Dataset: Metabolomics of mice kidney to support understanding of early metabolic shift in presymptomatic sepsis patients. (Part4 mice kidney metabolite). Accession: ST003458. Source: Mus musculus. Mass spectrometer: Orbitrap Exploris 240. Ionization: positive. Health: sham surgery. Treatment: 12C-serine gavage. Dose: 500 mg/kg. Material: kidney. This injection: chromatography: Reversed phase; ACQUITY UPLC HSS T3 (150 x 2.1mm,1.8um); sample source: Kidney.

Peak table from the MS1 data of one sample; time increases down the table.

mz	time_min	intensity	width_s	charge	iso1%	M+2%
816.479	6.85	6.9e5	3	2	61	-
387.260	6.85	6.2e5	3	-	-	-
653.385	6.85	5.2e5	3	-	-	-
302.208	6.85	5.0e5	2	-	-	-
706.727	6.85	4.6e5	3	3	84	-
216.123	6.85	3.9e5	4	-	-	-
764.401	6.85	3.8e5	6	-	-	-
95.085	6.85	3.7e5	9	-	-	-
317.126	6.85	3.1e5	3	-	-	-
403.255	6.85	3.0e5	7	-	-	-
125.096	6.85	2.4e5	4	-	-	-
163.977	6.85	1.8e5	127	-	-	-
559.317	6.86	9.8e5	3	2	62	-
811.748	6.86	9.7e5	3	3	85	-
668.614	6.86	9.4e5	3	-	-	-
795.065	6.86	8.7e5	3	-	-	-
795.193	6.86	8.4e5	3	-	-	-
890.146	6.86	8.2e5	3	3	142	-
706.838	6.86	8.1e5	3	-	-	-
706.948	6.86	5.6e5	3	-	-	-
660.142	6.86	4.2e5	3	-	-	-
417.271	6.86	4.0e5	3	-	-	-
651.383	6.86	3.8e5	3	-	-	-
908.503	6.86	3.7e5	3	-	-	-
714.390	6.86	3.2e5	3	-	-	-
743.809	6.86	2.8e5	3	-	-	-
172.133	6.87	1.7e6	5	-	-	-
806.927	6.87	1.6e6	5	2	64	-
807.179	6.87	1.6e6	4	-	-	-
350.208	6.87	1.2e6	4	1	25	-
155.107	6.87	9.6e5	4	-	-	-
657.025	6.87	9.2e5	3	3	61	-
226.141	6.87	9.2e5	4	-	-	-
806.678	6.87	8.1e5	4	1	67	-
342.239	6.87	7.7e5	3	-	-	-
479.774	6.87	7.2e5	3	2	58	-
645.944	6.87	6.9e5	5	-	-	-
132.102	6.87	6.5e5	5	-	-	-
646.145	6.87	6.1e5	4	-	-	-
571.357	6.87	5.8e5	3	-	-	-
